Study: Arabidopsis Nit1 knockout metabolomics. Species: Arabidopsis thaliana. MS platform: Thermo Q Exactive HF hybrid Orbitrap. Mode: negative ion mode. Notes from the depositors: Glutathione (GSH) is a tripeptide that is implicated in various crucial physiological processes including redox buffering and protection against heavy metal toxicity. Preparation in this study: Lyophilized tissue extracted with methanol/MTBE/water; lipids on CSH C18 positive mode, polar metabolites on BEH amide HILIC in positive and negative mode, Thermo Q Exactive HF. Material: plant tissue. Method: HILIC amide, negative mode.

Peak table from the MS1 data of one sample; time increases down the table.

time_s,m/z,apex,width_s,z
400,288.908,2.5e5,1,-
400,212.927,2.4e5,2,-
400,111.008,2.5e6,4,1
400,317.101,2.2e6,2,1
400,117.018,1.8e6,3,-
400,221.030,1.3e6,2,-
400,345.083,1.1e6,2,-
400,366.096,7.6e5,2,-
400,355.104,7.0e5,3,1
400,149.045,6.3e5,3,-
400,172.007,5.7e5,3,-
400,259.082,5.7e5,2,-
400,447.151,5.2e5,2,-
400,338.089,4.6e5,3,-
400,369.096,4.6e5,2,-
400,252.008,4.4e5,2,-
400,231.064,4.4e5,3,-
400,548.178,4.3e5,4,1
400,277.122,4.2e5,2,-
400,517.183,3.5e5,3,1
400,341.088,2.8e5,2,-
400,108.020,2.7e5,2,-
400,368.095,2.7e5,5,-
400,321.038,2.6e6,3,1
400,381.060,2.0e6,2,1
400,347.098,1.8e6,3,1
400,263.117,1.6e6,3,1
400,408.079,5.6e5,2,-
400,143.034,4.4e5,3,-
400,311.071,4.3e5,2,-
400,113.023,2.7e5,3,-
400,378.156,2.7e5,2,-
401,100.003,3.2e6,4,1
401,348.057,1.6e6,3,1
401,89.023,1.1e6,3,-
401,101.023,8.9e5,9,-
401,155.865,6.9e5,6,-
401,631.152,6.7e5,2,-
401,108.021,5.8e5,2,-
401,71.265,5.8e5,3,-
401,231.931,4.8e5,4,-
401,203.056,4.4e5,3,-
401,263.077,4.1e5,2,-
401,71.266,3.1e5,3,-
401,540.140,2.8e5,2,-
401,419.110,2.5e5,3,-
401,571.131,1.9e6,2,1
401,72.992,1.7e6,4,-
401,477.089,1.6e6,3,1
401,480.118,1.1e6,2,1
401,205.839,8.8e5,3,-
401,499.219,2.8e5,3,-
401,445.903,2.7e5,3,-
402,91.002,1.7e6,5,-
402,207.836,8.3e5,3,-
402,152.001,2.7e5,2,-
402,453.213,2.6e5,3,-
402,209.833,2.5e5,3,-
402,201.801,1.2e6,5,-
402,179.840,4.8e5,2,-
402,181.837,3.9e5,3,-
402,152.064,3.6e5,4,-
402,358.994,3.3e5,2,-
402,125.872,2.9e5,3,-
403,158.045,3.7e6,7,1
403,254.015,2.2e6,5,-
403,108.901,1.5e6,2,-
403,337.104,1.5e6,2,-
403,110.898,1.1e6,2,-
403,135.920,6.3e5,2,-
403,193.815,6.2e5,4,-
403,162.939,4.9e5,1,-
403,236.005,3.8e5,2,-
403,146.965,3.3e5,1,-
403,321.091,3.2e5,2,-
403,133.050,1.6e6,3,1
403,124.990,8.8e5,1,-
403,350.073,4.4e5,2,-
404,197.066,3.6e6,4,1
404,141.066,3.6e6,3,1
404,118.930,7.4e5,1,-
404,170.038,4.6e5,1,-
404,463.049,4.4e5,3,1
404,130.957,3.3e5,1,-
404,145.949,2.7e5,3,-
404,286.854,2.4e5,2,-
405,118.930,5.0e5,12,-
405,219.014,4.9e5,4,1
405,253.002,2.5e5,2,-
405,203.082,1.9e6,2,1
405,124.990,1.6e6,3,1
405,287.044,9.7e5,2,1
405,327.130,4.3e5,3,1
406,248.033,3.3e6,2,1
406,233.078,6.7e5,3,1
406,143.045,3.7e5,3,-
406,415.956,3.2e5,2,1
406,331.995,2.5e5,2,-
407,378.204,4.8e5,3,1
407,739.210,2.5e5,2,1
407,61.987,3.8e6,6,-
407,101.023,3.0e5,13,-
407,499.219,4.1e5,2,1
407,453.213,3.8e5,2,1
408,128.986,6.0e5,2,-
409,128.952,6.4e5,2,-
409,343.107,4.6e5,3,1
411,128.985,1.2e6,3,-
412,339.109,3.8e5,4,1
412,129.962,3.7e6,6,-
413,128.930,1.1e6,7,-
413,131.960,3.8e5,8,-
413,300.878,4.3e5,8,-
413,128.984,1.4e6,3,-
413,128.964,1.4e6,8,-
413,128.963,1.3e6,7,-
413,478.088,4.5e5,2,-
413,468.801,4.0e5,6,-
413,214.048,2.7e5,3,-
413,562.050,2.5e5,2,-
414,130.086,1.0e6,3,1
414,128.969,3.1e5,4,-
414,91.003,1.2e6,5,-
415,384.839,6.2e5,6,-
415,74.220,3.5e5,7,-
415,632.729,2.2e6,6,-
415,716.691,1.2e6,5,1
415,634.727,1.1e6,7,1
415,800.652,5.2e5,6,1
415,552.764,4.2e5,6,-
418,385.114,2.6e5,2,1
418,91.002,1.5e6,5,-
419,352.104,7.6e5,3,1
419,220.047,4.2e5,2,1
420,61.987,1.9e6,4,-
421,61.987,2.4e6,5,-
422,181.071,9.7e5,3,1
422,351.156,5.9e5,3,1
422,325.108,3.9e5,3,1
422,327.130,6.4e5,2,1
422,101.023,4.7e5,4,-
422,389.112,3.8e5,3,1
422,277.119,3.6e5,3,1
423,341.124,2.6e5,3,1
424,130.086,2.9e6,3,1
424,266.088,2.0e6,6,1
424,119.034,1.4e6,7,-
424,220.082,1.1e6,7,1
424,214.048,8.6e5,3,1
424,219.014,8.2e5,12,-
424,351.177,6.9e5,3,1
425,61.987,3.1e6,3,-
425,133.049,1.1e6,5,-
425,145.949,7.1e5,6,-
425,351.069,1.1e6,3,1
427,162.939,4.2e5,4,-
428,99.008,5.7e5,7,-
428,189.040,2.3e6,3,1
428,330.120,2.0e6,4,1
428,352.104,1.4e6,3,1
428,196.028,1.1e6,6,1
428,145.949,6.9e5,5,-
428,129.018,4.7e5,11,-
428,414.081,3.2e5,4,1
428,371.099,2.5e5,2,1
429,130.086,3.4e5,4,-
430,61.987,3.6e6,3,-
430,142.998,1.8e6,11,1
430,113.023,4.4e5,4,-
430,341.109,4.3e5,5,1
431,340.126,5.2e5,3,1
431,99.008,4.6e5,5,1
431,269.088,1.2e6,4,1
431,216.051,6.1e5,4,1
431,129.975,3.1e5,4,-
432,71.013,7.5e5,3,-
432,75.007,7.0e5,2,-
432,210.044,6.1e5,2,1
433,162.939,5.9e5,15,-
433,129.018,4.7e5,4,-
433,469.208,3.5e5,2,1
433,329.088,3.0e5,3,1
433,162.030,2.6e5,3,-
433,515.213,2.6e5,3,1
434,464.073,6.7e5,2,1
434,87.007,2.7e5,6,-
435,116.034,3.0e5,3,-
435,296.099,2.8e5,5,1
435,283.069,3.9e5,3,1
436,255.072,1.9e6,13,1
436,71.013,1.8e6,3,-
436,75.007,1.0e6,12,-
436,129.975,5.1e5,6,-
436,215.103,5.0e5,2,1
437,78.985,3.4e5,1,-
437,259.049,1.8e6,3,1
437,155.009,7.0e5,3,1
437,111.019,4.4e5,3,-
437,209.009,4.1e5,3,1
438,149.044,7.0e5,5,-
438,148.043,1.8e6,3,-
438,327.130,1.2e6,3,1
438,340.125,1.1e6,3,1
438,146.965,8.8e5,9,-
438,87.007,5.9e5,4,-
438,344.120,3.9e5,2,1
438,112.039,3.4e5,11,-
438,239.020,2.9e5,2,-
439,100.932,8.0e5,9,-
439,111.008,2.8e5,6,-
440,201.087,3.9e5,4,-
440,71.012,3.2e6,4,-
440,219.077,3.3e5,2,-
441,403.125,2.8e5,4,1
441,114.027,2.6e5,5,-
442,565.178,2.6e6,2,1
442,385.114,2.5e6,2,1
442,131.034,1.3e6,5,-
442,176.002,4.8e5,5,-
442,95.013,3.8e5,5,-
442,469.076,3.6e5,3,-
442,471.151,3.3e5,4,1
442,100.932,1.3e6,8,-
442,223.064,6.5e5,11,-
442,129.975,5.6e5,5,-
442,174.076,5.6e5,12,-
442,344.099,3.0e5,4,-
443,244.119,4.2e6,6,1
443,146.965,1.5e6,7,-
443,129.018,9.5e5,4,-
443,142.050,7.6e5,1,-
443,339.112,7.0e5,4,1
443,159.048,5.9e5,8,1
443,214.072,5.7e5,2,-
443,383.065,4.9e5,9,-
443,218.033,4.9e5,10,-
443,125.023,4.8e5,4,1
443,424.183,4.8e5,6,-
443,157.061,3.6e5,2,-
443,299.098,3.5e5,9,-
443,169.040,3.2e5,2,-
443,147.065,3.0e5,15,-
443,179.010,2.8e5,11,-
443,315.072,9.7e5,3,1
444,216.036,1.6e6,11,-
444,142.050,1.5e6,2,1
444,322.114,1.3e6,3,1
444,194.049,1.0e6,7,-
444,233.030,8.9e5,3,-
444,323.079,8.8e5,3,-
444,374.112,3.6e5,7,-
445,115.920,3.4e5,16,-
445,87.007,1.5e6,10,-
445,99.008,8.0e5,8,-
445,90.026,7.1e5,10,-
445,165.039,3.5e5,8,-
445,73.028,2.9e5,11,-
446,203.056,2.5e6,2,1
446,244.056,5.7e5,10,-
447,340.125,1.5e6,3,1
448,85.028,7.1e5,4,-
448,91.002,1.6e6,29,-
448,61.996,4.4e5,9,-
448,144.037,3.5e5,10,-
448,63.991,3.0e5,10,-
448,179.098,2.8e5,9,-
448,179.064,2.7e5,5,-
448,72.016,2.5e5,10,-
448,338.110,2.6e6,15,-
448,131.034,2.2e6,6,-
448,146.965,2.1e6,6,-
448,193.053,2.1e6,4,1
448,149.045,2.0e6,10,-
448,142.998,2.0e6,5,1
448,243.055,1.8e6,10,-
448,373.118,1.2e6,3,1
448,85.028,1.1e6,3,-
448,283.078,8.7e5,6,-
448,370.064,7.9e5,7,1
448,163.024,7.7e5,12,1
448,202.072,7.1e5,5,1
448,95.013,6.1e5,8,-
448,154.998,5.4e5,13,-
448,125.023,5.1e5,6,-
448,367.105,4.8e5,8,-
448,160.006,4.8e5,2,-
448,111.008,4.5e5,10,-
448,340.071,4.4e5,2,-
448,368.120,3.3e5,13,-
448,60.513,2.9e5,10,-
448,264.073,2.8e5,11,-
448,280.047,2.7e5,2,-
448,353.073,2.7e5,3,-
448,179.065,2.5e5,5,-
448,61.989,2.5e5,5,-
449,313.114,2.7e6,4,1
449,100.932,1.4e6,5,-
449,129.018,1.1e6,2,-
449,129.975,9.5e5,8,-
449,341.109,9.2e5,3,1
449,144.922,4.0e5,17,-
449,165.040,3.7e5,5,-
449,256.059,2.8e5,5,-
449,180.972,2.6e5,4,-
449,330.104,5.4e5,4,-
450,133.050,3.4e6,2,-
450,358.099,1.1e6,4,-
450,331.080,2.5e5,3,-
451,144.077,3.5e5,3,-
452,226.996,1.6e6,3,1
452,100.932,1.3e6,6,-
452,175.060,4.9e5,3,1
452,518.044,4.4e5,3,1
452,534.019,3.8e5,3,-
452,223.024,3.0e5,2,-
452,116.927,2.8e5,3,-
452,303.036,2.7e5,3,1
452,236.005,9.2e5,4,1
452,350.073,2.5e5,3,-
453,363.116,2.6e5,2,-
453,272.062,2.3e6,2,1
453,172.061,5.9e5,5,1
453,245.043,5.7e5,2,-
453,115.002,2.7e5,4,-
453,359.099,2.6e5,2,-
454,133.013,2.2e6,2,-
454,352.125,3.9e5,5,-
454,71.012,1.7e6,1,-
454,341.073,2.6e5,2,-
454,213.012,2.5e5,2,-
454,105.018,2.6e6,3,-
456,143.034,3.9e6,2,1
456,115.002,2.4e6,3,-
456,309.113,1.7e6,6,-
456,248.960,1.5e6,4,1
456,384.935,4.4e5,3,-
456,125.023,3.6e5,2,-
456,411.112,2.6e5,3,-
456,181.071,3.0e6,4,1
456,504.029,2.2e6,4,1
456,196.022,1.7e6,4,-
456,278.032,1.5e6,4,1
456,180.972,1.1e6,3,-
456,316.948,9.9e5,4,-
456,243.012,8.3e5,5,-
456,296.135,7.7e5,4,1
456,341.109,5.0e5,4,1
456,231.048,4.2e5,4,-
456,384.079,4.1e5,3,-
456,346.019,4.1e5,4,-
456,184.058,4.0e5,3,-
456,572.016,4.0e5,5,1
456,452.923,3.8e5,3,-
456,227.077,3.6e5,4,-
456,83.013,3.3e5,4,-
456,174.967,3.3e5,3,-
456,490.013,2.8e5,4,-
457,223.028,4.3e5,5,-
458,217.033,3.7e6,4,1
458,297.119,3.3e6,4,1
458,131.034,2.4e6,4,1
458,106.980,1.7e6,5,-
458,85.028,1.2e6,7,-
458,182.990,9.6e5,5,-
458,99.008,7.8e5,8,-
458,95.013,5.9e5,4,-
458,125.023,4.7e5,2,-
458,177.076,2.5e5,4,-
458,323.135,2.7e6,6,1
458,168.033,2.5e6,4,1
458,422.026,2.4e6,6,1
458,133.066,1.5e6,5,1
458,146.045,1.5e6,3,-
458,129.018,1.4e6,9,1
458,116.071,1.1e6,7,-
458,160.061,1.1e6,4,-
458,326.110,1.0e6,3,-
458,221.049,8.3e5,5,-
458,304.068,7.7e5,6,-
458,351.156,6.9e5,7,1
458,313.130,6.4e5,3,-
458,321.080,6.0e5,3,-
458,294.120,4.8e5,3,-
458,114.055,4.5e5,6,-
458,73.028,4.1e5,7,-
458,390.054,4.1e5,5,-
458,167.020,3.7e5,5,-
458,255.072,3.4e5,6,-
458,300.070,3.1e5,2,-
458,376.038,2.8e5,4,-
458,79.956,2.8e5,4,-
458,293.099,2.8e5,2,-
458,310.116,2.7e5,5,-
458,187.072,2.7e5,6,-
459,285.083,2.2e6,3,1
459,447.172,1.1e6,4,-
459,373.136,3.6e5,5,-
459,277.054,3.1e5,2,-
459,361.067,2.8e5,5,-
459,91.002,1.7e6,3,-
